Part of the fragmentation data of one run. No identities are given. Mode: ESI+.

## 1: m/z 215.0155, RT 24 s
"mz","Abundance"
"116.005","100"
"146.007","90"
"137.002","28"
"107.000","21"
"125.011","13"
"101.003","6"
"154.967","3"
"86.004","2"
"76.031","2"

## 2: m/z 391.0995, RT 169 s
"mz","Abundance"
"149.023","100"
"391.099","47"
"167.034","12"
"227.052","2"

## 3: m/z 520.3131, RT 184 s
"mz","Abundance"
"115.056","100"
"159.082","63"
"203.108","36"
"133.067","19"
"89.040","14"
"89.060","6"
"247.135","6"
"114.060","5"
"158.086","4"
"133.086","3"

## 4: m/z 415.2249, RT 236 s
"mz","Abundance"
"415.222","100"
"254.139","35"
"174.091","32"
"353.121","8"
"242.139","6"
"383.199","4"
"398.194","3"
"125.890","3"
"122.894","3"

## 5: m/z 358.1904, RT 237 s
"mz","Abundance"
"358.191","100"
"193.105","34"
"194.107","26"
"192.102","25"
"166.094","6"
"165.091","5"
"167.096","4"
"342.160","1"
"191.089","1"
"150.067","1"

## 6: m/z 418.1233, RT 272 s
"mz","Abundance"
"418.125","100"
"247.060","51"
"229.050","30"
"205.047","28"
"210.053","28"
"383.113","24"
"236.068","19"
"254.079","15"
"185.059","14"
"299.090","12"

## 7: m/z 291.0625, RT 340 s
"mz","Abundance"
"291.062","100"
"164.920","10"

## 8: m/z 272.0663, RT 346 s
"mz","Abundance"
"272.067","100"
"195.138","38"
"255.159","25"
"257.044","17"
"229.048","7"
"109.101","2"
"201.055","2"
"149.132","2"
"90.055","2"
"151.148","2"

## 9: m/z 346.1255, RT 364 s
"mz","Abundance"
"346.126","100"
"331.102","31"
"330.096","14"
"302.099","14"
"316.076","7"
"300.087","4"
"285.098","3"
"301.098","3"
"284.094","2"
"314.098","2"

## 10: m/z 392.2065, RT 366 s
"mz","Abundance"
"149.023","100"
"187.038","84"
"150.026","51"
"223.060","17"
"167.034","11"
"105.033","8"

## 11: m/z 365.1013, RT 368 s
"mz","Abundance"
"365.099","100"
"350.076","35"
"335.052","26"
"188.042","26"
"187.039","23"

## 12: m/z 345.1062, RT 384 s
"mz","Abundance"
"203.070","100"
"105.033","43"
"345.107","21"
"242.238","11"
"245.081","9"
"187.038","8"
"241.235","6"
"240.232","6"
"175.040","5"
"180.781","4"

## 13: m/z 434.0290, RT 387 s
"mz","Abundance"
"342.990","100"
"369.977","57"
"358.014","35"
"341.986","26"
"368.974","8"
"357.010","4"
"323.045","4"
"327.967","4"
"402.002","3"
"321.047","3"

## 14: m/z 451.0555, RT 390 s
"mz","Abundance"
"342.990","100"
"369.977","73"
"358.014","46"
"341.986","28"
"402.003","18"
"368.975","12"
"357.010","9"
"323.045","4"
"321.047","3"
"370.025","2"

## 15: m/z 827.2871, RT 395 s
"mz","Abundance"
"439.136","100"
"411.141","50"
"254.018","10"
"255.026","8"
"238.995","6"
"225.015","4"
"339.083","4"
"207.099","4"
"83.049","3"
"209.115","2"

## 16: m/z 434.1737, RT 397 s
"mz","Abundance"
"231.028","100"
"83.049","19"
"299.091","17"
"233.044","11"
"167.106","8"
"399.143","6"
"269.080","4"
"317.101","3"
"203.033","3"
"229.049","2"

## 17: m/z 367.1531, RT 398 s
"mz","Abundance"
"367.152","100"
"186.065","45"
"139.139","3"

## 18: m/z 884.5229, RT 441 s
"mz","Abundance"
"360.191","100"
"445.244","72"
"275.139","45"
"544.312","21"
"332.196","9"
"601.333","7"
"799.470","7"
"714.418","6"

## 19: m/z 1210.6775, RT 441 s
"mz","Abundance"
"360.192","100"
"445.244","71"
"275.139","50"
"544.312","22"
"799.473","18"
"332.195","12"
"601.331","6"
"714.420","6"
"91.865","5"
"670.190","5"

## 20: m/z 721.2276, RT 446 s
"mz","Abundance"
"409.125","100"
"83.049","71"
"227.070","20"
"327.122","14"
"349.104","14"
"281.117","5"
"251.068","4"
"245.080","3"
"558.835","3"
"336.904","2"

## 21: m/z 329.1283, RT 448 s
"mz","Abundance"
"83.049","100"
"84.052","45"
"229.076","13"
"85.053","10"
"329.128","9"
"228.073","7"
"227.071","5"
"283.124","3"
"247.086","3"
"241.086","3"

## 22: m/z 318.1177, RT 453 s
"mz","Abundance"
"318.118","100"
"300.268","46"
"286.068","41"
"164.920","10"
"283.063","8"
"306.282","7"
"198.224","6"

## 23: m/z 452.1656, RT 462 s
"mz","Abundance"
"411.141","100"
"245.081","50"
"227.070","28"
"351.120","17"
"251.068","9"
"329.138","8"
"175.039","3"

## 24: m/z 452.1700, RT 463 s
"mz","Abundance"
"411.141","100"
"245.081","49"
"227.070","26"
"351.120","17"
"251.068","9"
"329.138","8"
"175.039","3"

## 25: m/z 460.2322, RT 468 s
"mz","Abundance"
"163.039","100"
"299.091","91"
"269.081","88"
"287.091","24"
"255.101","24"
"355.153","23"
"305.117","14"
"181.050","13"
"337.142","7"
"219.102","6"

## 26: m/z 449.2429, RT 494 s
"mz","Abundance"
"391.190","100"
"335.126","39"
"279.065","18"
"267.064","13"
"323.126","12"
"229.230","5"
"110.024","4"

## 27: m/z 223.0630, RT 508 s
"mz","Abundance"
"223.064","100"
"149.023","90"
"164.920","22"
"209.011","13"
"134.996","13"
"116.986","13"
"98.975","10"
"207.034","8"
"158.013","8"
"91.057","6"

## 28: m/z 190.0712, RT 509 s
"mz","Abundance"
"149.023","100"
"167.055","37"
"169.034","11"
"149.044","10"
"121.028","3"
"151.024","2"

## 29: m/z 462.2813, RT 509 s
"mz","Abundance"
"406.248","100"
"338.186","95"
"417.227","59"
"270.123","38"
"266.190","38"
"198.127","38"
"316.130","22"
"334.252","21"
"211.135","19"
"210.128","17"

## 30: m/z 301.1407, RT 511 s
"mz","Abundance"
"301.141","100"
"164.920","59"
"232.908","11"
"195.958","4"
"172.942","4"
"240.232","3"
"258.717","2"
"124.864","2"
"91.897","2"
"143.172","2"

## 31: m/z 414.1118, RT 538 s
"mz","Abundance"
"373.086","100"
"391.096","90"
"309.018","47"
"291.007","26"
"305.023","18"
"323.033","16"
"414.113","13"
"214.976","11"
"317.024","10"
"332.033","4"

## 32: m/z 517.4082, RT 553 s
"mz","Abundance"
"517.408","100"
"236.137","79"
"457.377","12"
"193.131","9"
"375.966","2"
"128.066","2"
"218.752","2"

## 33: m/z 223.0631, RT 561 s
"mz","Abundance"
"223.062","100"
"207.031","10"
"209.010","9"
"164.920","7"
"149.023","5"
"91.057","5"
"134.996","4"
"109.139","3"
"150.868","2"

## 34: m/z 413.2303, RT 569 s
"mz","Abundance"
"229.086","100"
"329.174","27"
"413.230","27"
"203.070","11"
"157.101","6"
"177.127","6"
"201.090","5"
"311.163","5"
"177.055","4"
"189.054","4"

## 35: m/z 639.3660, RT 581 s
"mz","Abundance"
"377.266","100"
"639.367","60"
"621.357","12"
"378.270","7"
"359.254","4"

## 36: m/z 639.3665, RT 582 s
"mz","Abundance"
"377.266","100"
"639.367","67"
"621.356","13"
"378.269","4"
"359.255","4"

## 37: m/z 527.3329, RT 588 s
"mz","Abundance"
"275.127","100"
"317.138","100"
"335.148","84"
"344.294","35"
"459.274","24"
"233.081","17"
"361.166","9"
"301.142","9"
"112.075","6"
"399.254","5"

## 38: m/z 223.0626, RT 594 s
"mz","Abundance"
"223.061","100"
"164.921","20"
"149.023","12"
"207.032","8"
"91.057","7"
"209.012","7"
"203.020","4"
"123.054","4"

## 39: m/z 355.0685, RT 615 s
"mz","Abundance"
"91.057","100"
"285.009","77"
"355.069","68"
"268.978","23"
"303.020","12"
"114.073","11"
"93.037","3"
"266.999","3"
"75.026","2"
"82.945","2"

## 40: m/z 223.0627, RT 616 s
"mz","Abundance"
"223.064","100"
"164.921","54"
"149.023","43"
"207.032","13"
"91.870","10"
"134.006","9"

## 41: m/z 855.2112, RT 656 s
"mz","Abundance"
"855.206","100"
"91.057","25"
"357.068","19"
"301.058","14"
"358.068","14"
"356.071","9"
"361.027","8"
"287.007","7"
"359.066","7"
"285.009","6"

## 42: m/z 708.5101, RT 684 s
"mz","Abundance"
"495.265","100"
"551.327","55"
"439.202","52"
"607.391","50"
"663.452","47"
"383.139","21"
"327.078","7"
"199.047","3"
"501.477","3"
"657.207","3"

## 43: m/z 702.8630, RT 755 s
"mz","Abundance"
"226.951","100"
"158.964","55"
"90.977","41"
"362.925","23"
"430.913","6"
"294.939","6"

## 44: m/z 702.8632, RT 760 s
"mz","Abundance"
"226.951","100"
"158.964","52"
"90.977","42"
"362.926","21"
"430.914","5"
"294.937","4"

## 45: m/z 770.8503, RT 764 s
"mz","Abundance"
"226.951","100"
"158.964","52"
"90.976","30"
"362.926","23"
"430.912","11"
"294.939","6"
"385.251","2"

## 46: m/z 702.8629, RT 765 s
"mz","Abundance"
"226.951","100"
"158.964","52"
"90.977","36"
"362.926","17"
"294.939","7"
"430.909","5"

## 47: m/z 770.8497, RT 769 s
"mz","Abundance"
"226.951","100"
"158.964","49"
"90.976","33"
"362.926","22"
"430.913","11"
"294.939","5"

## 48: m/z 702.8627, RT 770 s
"mz","Abundance"
"226.951","100"
"158.964","51"
"90.977","35"
"362.926","19"
"294.939","7"
"430.911","4"

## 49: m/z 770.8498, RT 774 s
"mz","Abundance"
"226.951","100"
"158.964","43"
"90.977","38"
"362.926","23"
"430.914","12"
"294.939","5"

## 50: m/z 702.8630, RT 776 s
"mz","Abundance"
"226.951","100"
"158.964","54"
"90.977","36"
"362.926","19"
"294.938","7"
"430.913","6"

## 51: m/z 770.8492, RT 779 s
"mz","Abundance"
"226.951","100"
"158.964","45"
"90.977","35"
"362.926","24"
"430.913","13"
"294.938","5"

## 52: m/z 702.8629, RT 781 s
"mz","Abundance"
"226.951","100"
"158.964","54"
"90.977","38"
"362.926","20"
"430.912","7"
"294.938","6"

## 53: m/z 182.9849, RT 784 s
"mz","Abundance"
"113.964","100"
"131.974","50"
"118.967","42"
"159.969","27"
"141.958","23"
"141.983","22"
"154.990","8"
"123.080","8"
"90.948","7"
"182.985","5"

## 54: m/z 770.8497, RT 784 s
"mz","Abundance"
"226.951","100"
"158.964","49"
"90.976","35"
"362.926","18"
"430.915","12"
"294.938","6"

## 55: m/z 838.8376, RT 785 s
"mz","Abundance"
"226.951","100"
"158.964","45"
"90.976","26"
"362.926","23"
"430.912","19"
"294.938","5"
"783.357","2"
"628.016","2"

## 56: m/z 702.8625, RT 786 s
"mz","Abundance"
"226.951","100"
"158.964","52"
"90.976","37"
"362.926","19"
"294.938","6"
"430.913","5"

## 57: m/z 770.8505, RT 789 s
"mz","Abundance"
"226.951","100"
"158.964","48"
"90.977","33"
"362.925","22"
"430.913","11"
"294.940","6"

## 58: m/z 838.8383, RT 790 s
"mz","Abundance"
"226.951","100"
"158.964","46"
"362.926","25"
"90.977","23"
"430.914","18"
"294.938","6"
"693.780","2"

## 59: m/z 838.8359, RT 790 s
"mz","Abundance"
"226.951","100"
"158.964","39"
"362.926","26"
"90.977","24"
"430.914","18"
"294.939","4"
"498.899","3"

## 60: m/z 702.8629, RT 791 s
"mz","Abundance"
"226.951","100"
"158.964","53"
"90.976","39"
"362.926","20"
"430.913","7"
"294.938","6"
"157.134","3"
"140.107","2"

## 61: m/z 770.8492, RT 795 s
"mz","Abundance"
"226.951","100"
"158.964","51"
"90.977","33"
"362.926","22"
"430.914","10"
"294.939","5"

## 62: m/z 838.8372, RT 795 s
"mz","Abundance"
"226.951","100"
"158.964","41"
"362.926","27"
"90.977","23"
"430.913","19"
"294.938","3"

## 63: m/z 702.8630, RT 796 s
"mz","Abundance"
"226.951","100"
"158.964","46"
"90.977","35"
"362.926","21"
"430.913","6"
"294.939","4"

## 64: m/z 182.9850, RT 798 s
"mz","Abundance"
"113.964","100"
"131.974","51"
"118.967","46"
"159.969","25"
"141.983","22"
"141.958","21"
"154.990","10"
"90.948","7"
"182.986","5"
"123.080","5"

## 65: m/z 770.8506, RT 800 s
"mz","Abundance"
"226.951","100"
"158.964","46"
"90.977","33"
"362.926","22"
"430.913","12"
"294.938","5"
"362.883","2"

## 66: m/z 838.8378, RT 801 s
"mz","Abundance"
"226.951","100"
"158.964","40"
"90.977","25"
"362.926","23"
"430.913","16"
"294.939","4"
"362.967","2"

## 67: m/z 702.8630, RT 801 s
"mz","Abundance"
"226.951","100"
"158.964","53"
"90.977","38"
"362.926","20"
"294.939","7"
"430.913","6"

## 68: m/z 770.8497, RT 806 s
"mz","Abundance"
"226.951","100"
"158.964","52"
"90.977","32"
"362.926","21"
"430.913","10"
"294.939","5"

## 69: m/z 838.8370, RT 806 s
"mz","Abundance"
"226.951","100"
"158.964","47"
"362.926","26"
"90.977","25"
"430.915","21"
"294.940","7"
"498.901","2"

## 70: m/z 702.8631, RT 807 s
"mz","Abundance"
"226.951","100"
"158.964","51"
"90.977","37"
"362.926","18"
"430.913","6"
"294.939","5"

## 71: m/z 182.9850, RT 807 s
"mz","Abundance"
"113.964","100"
"131.974","44"
"118.967","41"
"159.969","27"
"141.983","24"
"141.958","23"
"154.990","12"
"90.947","7"
"182.985","6"
"123.080","4"

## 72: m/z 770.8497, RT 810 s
"mz","Abundance"
"226.951","100"
"158.964","52"
"90.977","37"
"362.926","23"
"430.912","11"
"294.939","4"

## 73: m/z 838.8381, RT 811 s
"mz","Abundance"
"226.951","100"
"158.964","49"
"90.977","30"
"362.926","29"
"430.913","18"
"294.939","6"
"653.865","2"
"706.920","2"
"629.843","2"

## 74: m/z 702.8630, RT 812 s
"mz","Abundance"
"226.951","100"
"158.964","52"
"90.976","40"
"362.925","21"
"294.938","6"
"430.913","5"

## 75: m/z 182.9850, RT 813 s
"mz","Abundance"
"113.964","100"
"131.974","43"
"118.967","30"
"159.969","27"
"141.959","20"
"141.983","16"
"154.990","10"
"90.947","8"
"182.985","6"
"112.087","3"

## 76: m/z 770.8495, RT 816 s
"mz","Abundance"
"226.951","100"
"158.964","48"
"90.977","35"
"362.926","28"
"430.913","12"
"294.939","5"

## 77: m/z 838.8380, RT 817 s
"mz","Abundance"
"226.951","100"
"158.964","39"
"90.977","30"
"362.926","26"
"430.913","18"
"294.939","5"

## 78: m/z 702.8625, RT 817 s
"mz","Abundance"
"226.951","100"
"158.964","50"
"90.977","40"
"362.926","20"
"294.939","5"
"430.913","5"

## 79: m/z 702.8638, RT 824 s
"mz","Abundance"
"226.951","100"
"158.964","47"
"90.977","33"
"362.926","21"
"430.913","6"
"294.939","6"

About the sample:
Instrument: Q Exactive
Study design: A natural product standard mixture of about 300 compounds was analysed by LC-MS/MS with post-column infusion of sodium acetate, ammonium acetate or water as control. The design tests whether adduct ion abundances respond to the infused salt, validating ion identity molecular networking.
Material: NIH natural product standard mixture
Treatment: post-column ammonium acetate
Data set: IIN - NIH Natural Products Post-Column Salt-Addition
